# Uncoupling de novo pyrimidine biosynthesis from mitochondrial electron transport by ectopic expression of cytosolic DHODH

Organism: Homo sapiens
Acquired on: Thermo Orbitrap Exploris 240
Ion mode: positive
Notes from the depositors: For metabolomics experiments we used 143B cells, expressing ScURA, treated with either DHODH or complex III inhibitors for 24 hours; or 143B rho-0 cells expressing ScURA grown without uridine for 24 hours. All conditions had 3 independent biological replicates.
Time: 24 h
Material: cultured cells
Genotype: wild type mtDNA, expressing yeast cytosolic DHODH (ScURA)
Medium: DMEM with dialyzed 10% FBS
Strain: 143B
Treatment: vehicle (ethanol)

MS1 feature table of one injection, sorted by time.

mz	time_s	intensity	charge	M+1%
212.098	809	2.3e5	-	-
352.940	809	1.0e5	-	-
106.086	809	7.5e4	-	-
392.915	810	1.5e5	-	-
285.200	810	1.1e5	-	-
259.966	811	1.1e5	-	-
123.040	812	1.3e5	-	-
212.088	812	8.1e4	-	-
374.905	815	1.5e5	-	-
239.967	815	1.3e5	-	-
273.955	816	8.9e4	-	-
158.961	819	1.5e5	-	-
177.975	820	8.6e4	-	-
212.090	820	8.3e4	-	-
388.181	820	7.1e4	-	-
396.887	822	1.7e5	-	-
398.875	822	1.0e5	-	-
257.978	824	2.6e5	-	-
213.095	825	8.8e4	-	-
393.920	825	8.6e4	-	-
240.143	826	1.2e5	-	-
340.268	826	1.0e5	-	-
412.864	829	9.5e4	-	-
212.088	830	8.2e4	-	-
220.935	831	8.8e5	-	-
227.201	831	1.0e5	-	-
193.998	833	9.8e5	-	-
302.976	834	1.1e5	-	-
572.850	835	1.3e5	-	-
178.975	835	9.7e4	-	-
212.102	835	8.5e4	-	-
412.873	836	7.1e4	-	-
220.935	837	1.0e6	-	-
430.837	837	9.4e4	-	-
235.966	838	2.0e5	-	-
257.948	838	7.2e4	-	-
748.829	840	2.6e5	-	-
212.089	840	9.0e4	-	-
574.839	843	8.7e4	-	-
572.863	846	7.5e5	1	5
236.909	846	8.9e4	-	-
277.927	847	8.5e4	-	-
420.857	847	8.4e4	-	-
594.845	848	5.1e5	-	-
770.811	848	1.7e5	-	-
128.954	849	7.0e5	-	-
792.793	849	1.3e5	-	-
814.775	849	1.1e5	-	-
294.865	849	6.7e4	-	-
418.881	850	1.1e6	-	-
616.828	850	3.8e5	-	-
638.810	850	3.1e5	-	-
340.894	850	8.9e4	-	-
362.876	850	7.7e4	-	-
836.756	850	6.9e4	-	-
280.914	850	6.7e4	-	-
440.863	851	8.6e5	-	-
660.792	851	2.7e5	-	-
682.774	851	2.2e5	-	-
322.890	851	8.1e4	-	-
234.918	852	9.6e5	-	-
462.845	852	7.0e5	-	-
484.827	852	3.5e5	-	-
546.828	852	2.5e5	-	-
568.810	852	1.7e5	-	-
630.810	852	1.2e5	-	-
766.756	852	1.0e5	-	-
506.809	852	7.7e4	-	-
164.930	852	6.8e4	-	-
286.881	853	9.8e5	-	-
326.874	853	5.4e5	-	-
348.882	853	2.8e5	-	-
432.864	853	1.6e5	-	-
590.792	853	1.5e5	-	-
304.892	853	1.3e5	-	-
282.910	853	9.8e4	-	-
736.774	853	9.8e4	-	-
410.882	853	8.3e4	-	-
652.793	853	7.3e4	-	-
758.757	853	6.8e4	-	-
392.845	854	3.1e5	-	-
370.863	854	3.1e5	-	-
684.811	854	1.8e5	-	-
622.811	854	1.6e5	-	-
476.828	854	1.4e5	-	-
432.838	854	1.3e5	-	-
148.097	854	1.2e5	-	-
600.829	854	1.0e5	-	-
696.757	854	7.6e4	-	-
768.793	854	7.4e4	-	-
644.793	854	1.5e5	-	-
666.775	854	1.2e5	-	-
706.793	854	1.2e5	-	-
240.144	854	1.1e5	-	-
790.776	854	9.3e4	-	-
217.107	854	7.8e4	-	-
753.803	856	8.0e4	-	-
216.066	858	6.7e4	-	-
261.121	860	9.5e4	-	-
128.949	862	6.1e5	-	-
316.188	862	2.4e5	-	-
168.951	862	1.1e5	-	-
256.059	863	1.1e5	-	-
235.080	863	9.4e4	-	-
378.285	863	8.8e4	-	-
274.899	864	4.6e5	-	-
168.941	864	3.0e5	-	-
340.866	864	2.6e5	-	-
305.157	864	1.3e5	-	-
212.212	864	6.7e4	-	-
234.907	865	3.5e5	-	-
63.428	865	3.1e5	-	-
245.099	865	1.8e5	-	-
72.759	865	1.7e5	-	-
519.826	865	9.7e4	-	-
494.864	866	1.8e5	-	-
848.776	866	1.1e5	-	-
666.322	867	4.1e5	-	-
292.876	867	2.6e5	-	-
128.959	867	2.6e5	-	-
234.930	867	2.0e5	-	-
158.165	867	2.0e5	-	-
289.126	867	2.0e5	-	-
516.846	867	1.7e5	-	-
215.089	867	1.5e5	-	-
268.893	867	1.4e5	-	-
296.913	867	1.3e5	-	-
197.115	867	1.3e5	-	-
572.820	868	4.2e5	-	-
168.941	868	4.1e5	-	-
85.221	868	2.0e5	-	-
805.761	868	1.9e5	-	-
166.975	868	1.8e5	-	-
494.838	868	1.4e5	-	-
274.889	868	1.1e5	-	-
274.936	868	5.6e5	-	-
454.846	868	3.0e5	-	-
802.817	868	2.4e5	-	-
382.905	868	1.8e5	-	-
79.648	868	1.8e5	-	-
129.139	868	1.7e5	-	-
234.936	868	1.5e5	-	-
95.219	868	1.4e5	-	-
128.942	868	1.2e5	-	-
64.016	869	1.2e6	-	-
771.785	869	9.1e5	-	-
509.850	869	7.2e5	-	-
739.314	869	5.4e5	-	-
824.767	869	4.5e5	-	-
644.340	869	4.3e5	-	-
102.974	869	3.6e5	-	-
532.833	869	3.1e5	-	-
128.948	869	3.0e5	-	-
122.058	869	1.3e5	-	-
561.829	870	1.0e6	-	-
403.886	870	1.0e6	-	-
553.814	870	1.0e6	-	-
655.833	870	9.4e5	-	-
234.077	870	8.9e5	-	-
234.924	870	7.7e5	-	-
812.305	870	6.5e5	-	-
106.972	870	5.3e5	-	-
686.331	870	5.2e5	2	77
594.802	870	5.2e5	-	-
173.078	870	4.6e5	-	-
488.869	870	4.5e5	-	-
843.305	870	4.4e5	-	-
793.767	870	4.4e5	-	-
762.766	870	4.3e5	-	-
340.893	870	4.3e5	-	-
442.901	870	4.1e5	-	-
504.849	870	4.0e5	-	-
528.888	870	3.7e5	-	-
688.304	870	3.4e5	-	-
678.816	870	3.0e5	-	-
442.875	870	3.0e5	-	-
423.880	870	2.8e5	-	-
68.312	870	2.7e5	-	-
254.932	870	2.0e5	-	-
234.933	870	1.9e5	-	-
209.942	870	1.8e5	-	-
73.197	870	1.8e5	-	-
806.730	870	1.7e5	-	-
422.872	870	1.4e5	-	-
77.205	870	1.3e5	-	-
401.899	870	1.3e5	-	-
111.712	870	1.1e5	-	-
550.838	871	9.3e5	-	-
678.770	871	7.5e5	-	-
747.830	871	6.0e5	-	-
823.296	871	5.2e5	2	94
613.340	871	4.6e5	2	51
466.855	871	4.5e5	-	-
466.843	871	4.1e5	-	-
792.296	871	3.2e5	-	-
677.313	871	3.1e5	-	-
538.828	871	3.0e5	-	-
357.909	871	2.9e5	-	-
848.722	871	2.8e5	-	-
234.904	871	2.6e5	-	-
719.805	871	2.4e5	-	-
615.313	871	2.2e5	-	-
446.826	871	2.2e5	-	-
668.295	871	2.1e5	-	-
463.873	871	1.9e5	-	-
91.422	871	1.8e5	-	-
421.871	871	1.8e5	-	-
865.787	871	1.7e5	-	-
68.727	871	1.7e5	-	-
614.828	871	1.6e5	-	-
520.339	871	1.6e5	-	-
315.906	871	1.5e5	-	-
592.789	871	1.4e5	-	-
340.861	871	1.3e5	-	-
106.216	871	1.2e5	-	-
398.841	871	1.1e5	-	-
476.828	871	1.1e5	-	-
76.203	871	1.0e5	-	-
687.802	872	1.1e6	-	-
742.757	872	1.0e6	-	-
625.788	872	9.3e5	-	-
519.838	872	9.0e5	-	-
826.740	872	8.7e5	-	-
448.851	872	8.3e5	-	-
770.314	872	6.7e5	-	-
705.839	872	6.6e5	-	-
625.803	872	6.5e5	1	31
781.305	872	6.1e5	2	57
709.785	872	5.9e5	-	-
801.314	872	5.6e5	2	118
63.428	872	5.4e5	-	-
663.848	872	5.4e5	-	-
831.813	872	5.3e5	-	-
739.815	872	5.1e5	-	-
708.313	872	4.9e5	-	-
340.868	872	4.7e5	-	-
675.341	872	4.1e5	-	-
647.784	872	3.7e5	-	-
885.798	872	3.6e5	-	-
571.349	872	3.6e5	-	-
866.758	872	3.5e5	-	-
572.807	872	3.5e5	-	-
837.717	872	3.3e5	-	-
750.305	872	3.3e5	2	82
866.732	872	3.3e5	-	-
689.776	872	3.2e5	-	-
540.349	872	3.2e5	-	-
803.287	872	2.7e5	2	79
616.816	872	2.4e5	-	-
712.259	872	2.0e5	-	-
551.340	872	2.0e5	-	-
171.063	872	1.8e5	-	-
748.332	872	1.6e5	-	-
332.869	872	1.6e5	-	-
185.115	872	1.4e5	-	-
98.311	872	1.1e5	-	-
163.133	872	1.1e5	-	-
73.980	872	9.4e4	-	-
729.794	873	9.2e5	-	-
645.811	873	8.3e5	1	22
895.786	873	7.3e5	-	-
61.423	873	6.8e5	-	-
499.828	873	6.5e5	-	-
731.753	873	6.4e5	-	-
528.856	873	5.8e5	-	-
497.856	873	5.1e5	-	-
789.822	873	4.8e5	-	-
68.728	873	4.8e5	-	-
317.916	873	4.8e5	-	-
65.870	873	4.1e5	-	-
870.704	873	4.0e5	-	-
72.759	873	4.0e5	-	-
435.855	873	4.0e5	-	-
60.985	873	3.4e5	-	-
815.749	873	3.4e5	-	-
656.834	873	3.2e5	-	-
624.331	873	3.2e5	-	-
678.785	873	2.9e5	-	-
877.749	873	2.9e5	-	-
201.073	873	2.8e5	-	-
633.349	873	2.7e5	-	-
721.779	873	2.6e5	1	63
730.296	873	2.5e5	-	-
772.286	873	2.5e5	-	-
186.956	873	2.4e5	-	-
846.749	873	2.4e5	-	-
845.278	873	2.4e5	-	-
73.197	873	2.4e5	-	-
65.867	873	2.2e5	-	-
77.644	873	2.1e5	-	-
560.810	873	2.0e5	-	-
95.219	873	1.7e5	-	-
79.725	873	1.2e5	-	-
844.776	874	1.1e6	1	9
464.857	874	1.1e6	-	-
802.785	874	9.1e5	-	-
487.868	874	8.4e5	-	-
583.811	874	7.4e5	-	-
875.776	874	7.1e5	-	-
855.767	874	6.7e5	-	-
854.296	874	6.7e5	2	53
759.323	874	6.3e5	-	-
728.323	874	5.9e5	-	-
835.758	874	5.6e5	-	-
292.921	874	4.6e5	-	-
590.856	874	4.6e5	-	-
751.775	874	4.5e5	-	-
865.287	874	3.8e5	-	-
719.305	874	3.7e5	-	-
248.931	874	2.9e5	-	-
75.201	874	2.9e5	-	-
593.331	874	2.5e5	-	-
316.907	874	1.8e5	-	-
795.740	874	1.8e5	-	-
85.535	874	1.2e5	-	-
633.851	875	9.0e5	1	45
274.920	875	8.7e5	-	-
667.793	875	8.6e5	-	-
212.936	875	7.3e5	-	-
711.757	875	7.1e5	-	-
549.869	875	6.1e5	1	50
559.856	875	5.9e5	-	-
404.887	875	5.5e5	-	-
554.815	875	5.1e5	-	-
717.332	875	4.9e5	-	-
873.803	875	4.7e5	-	-
510.851	875	4.2e5	-	-
226.926	875	4.2e5	-	-
834.287	875	4.0e5	-	-
666.823	875	3.3e5	-	-
621.856	875	3.0e5	-	-
761.296	875	3.0e5	2	103
70.755	875	2.8e5	-	-
635.322	875	2.7e5	2	71
542.321	875	2.6e5	-	-
888.740	875	2.4e5	-	-
251.944	875	2.0e5	-	-
142.967	875	1.8e5	-	-
622.811	875	1.8e5	-	-
226.905	875	1.6e5	-	-
298.923	875	1.5e5	-	-
80.869	875	1.5e5	-	-
790.323	875	1.3e5	-	-
539.847	876	1.1e6	-	-
234.925	876	1.1e6	-	-
605.793	876	1.0e6	-	-
320.904	876	6.2e5	-	-
813.776	876	5.7e5	-	-
784.735	876	5.3e5	-	-
697.323	876	5.1e5	2	62
862.813	876	5.0e5	-	-
212.033	876	4.9e5	-	-
655.331	876	4.7e5	-	-
168.951	876	4.6e5	-	-
886.767	876	4.2e5	-	-
817.722	876	3.8e5	-	-
582.340	876	3.8e5	-	-
70.317	876	3.5e5	-	-
773.757	876	3.3e5	-	-
812.806	876	3.3e5	-	-
885.296	876	3.2e5	-	-
644.841	876	2.7e5	-	-
128.946	876	2.6e5	-	-
85.221	876	2.5e5	-	-
562.331	876	2.0e5	-	-
88.979	876	1.9e5	-	-
209.972	876	1.8e5	-	-
578.847	876	1.5e5	-	-
111.712	876	1.3e5	-	-
210.943	876	1.3e5	-	-
382.879	877	9.6e5	-	-
358.919	877	8.1e5	-	-
740.785	877	7.0e5	-	-
465.886	877	6.7e5	1	44
426.869	877	6.6e5	-	-
234.928	877	4.1e5	-	-
340.870	877	4.1e5	-	-
477.847	877	4.0e5	-	-
593.807	877	3.6e5	-	-
792.796	877	3.0e5	-	-
261.131	877	2.9e5	-	-
602.349	877	2.9e5	2	74
624.832	877	2.6e5	-	-
876.277	877	2.4e5	-	-
657.304	877	2.1e5	-	-
604.321	877	2.0e5	-	-
740.816	877	1.9e5	-	-
82.090	877	1.9e5	-	-
274.930	877	1.8e5	-	-
824.799	877	1.4e5	-	-
890.700	877	1.4e5	-	-
612.870	877	1.1e5	-	-
217.105	878	3.8e5	-	-
168.942	878	3.6e5	-	-
843.806	878	3.5e5	-	-
675.841	878	3.0e5	-	-
340.871	878	3.0e5	-	-
759.824	878	2.8e5	-	-
297.922	878	2.4e5	-	-
765.742	878	2.0e5	-	-
